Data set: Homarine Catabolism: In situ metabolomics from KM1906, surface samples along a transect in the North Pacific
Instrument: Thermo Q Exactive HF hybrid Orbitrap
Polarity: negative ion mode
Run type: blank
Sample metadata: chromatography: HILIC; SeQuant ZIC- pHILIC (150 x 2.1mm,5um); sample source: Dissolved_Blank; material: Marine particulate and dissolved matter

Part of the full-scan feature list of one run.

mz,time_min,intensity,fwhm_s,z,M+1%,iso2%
148.070,2.00,3.6e5,7,-,-,-
188.035,2.01,3.3e5,5,-,-,-
243.033,2.04,3.1e5,6,-,-,-
372.973,2.09,7.8e5,8,-,-,-
215.002,2.09,7.4e5,6,-,-,-
135.044,2.09,3.6e5,12,-,-,-
199.007,2.10,5.8e7,5,1,8,4
171.102,2.10,3.6e5,16,-,-,-
399.022,2.10,3.0e5,5,-,-,-
421.004,2.12,3.3e5,6,-,-,-
165.055,2.13,4.7e6,5,1,11,-
93.033,2.13,5.5e5,21,-,-,-
87.044,2.13,4.5e5,13,-,-,-
137.023,2.13,4.0e5,5,-,-,-
138.019,2.15,1.1e6,6,-,-,-
115.075,2.16,9.2e6,6,1,6,-
183.102,2.16,9.7e5,6,1,10,-
61.001,2.16,4.4e5,57,-,-,-
121.028,2.18,6.9e5,4,-,-,-
211.913,2.19,4.5e5,6,-,-,-
61.017,2.19,4.3e5,11,-,-,-
184.991,2.21,1.8e7,5,1,8,5
91.021,2.21,2.2e6,5,-,-,-
137.076,2.23,1.4e6,5,1,8,-
136.070,2.23,6.6e5,4,-,-,-
135.044,2.23,4.8e5,3,-,-,-
256.029,2.23,3.0e5,12,-,-,-
237.124,2.24,1.0e6,5,-,-,-
143.070,2.24,8.1e5,4,-,-,-
173.081,2.24,6.2e5,3,-,-,-
169.086,2.24,5.9e5,6,-,-,-
167.087,2.24,5.8e5,6,-,-,-
157.086,2.24,5.8e5,5,-,-,-
172.040,2.24,4.8e5,4,-,-,-
213.023,2.24,3.0e5,5,-,-,-
101.060,2.26,1.1e6,4,-,-,-
61.017,2.26,7.0e5,11,-,-,-
107.035,2.27,4.1e5,11,-,-,-
87.044,2.29,4.0e5,24,-,-,-
172.957,2.36,3.0e6,82,-,-,-
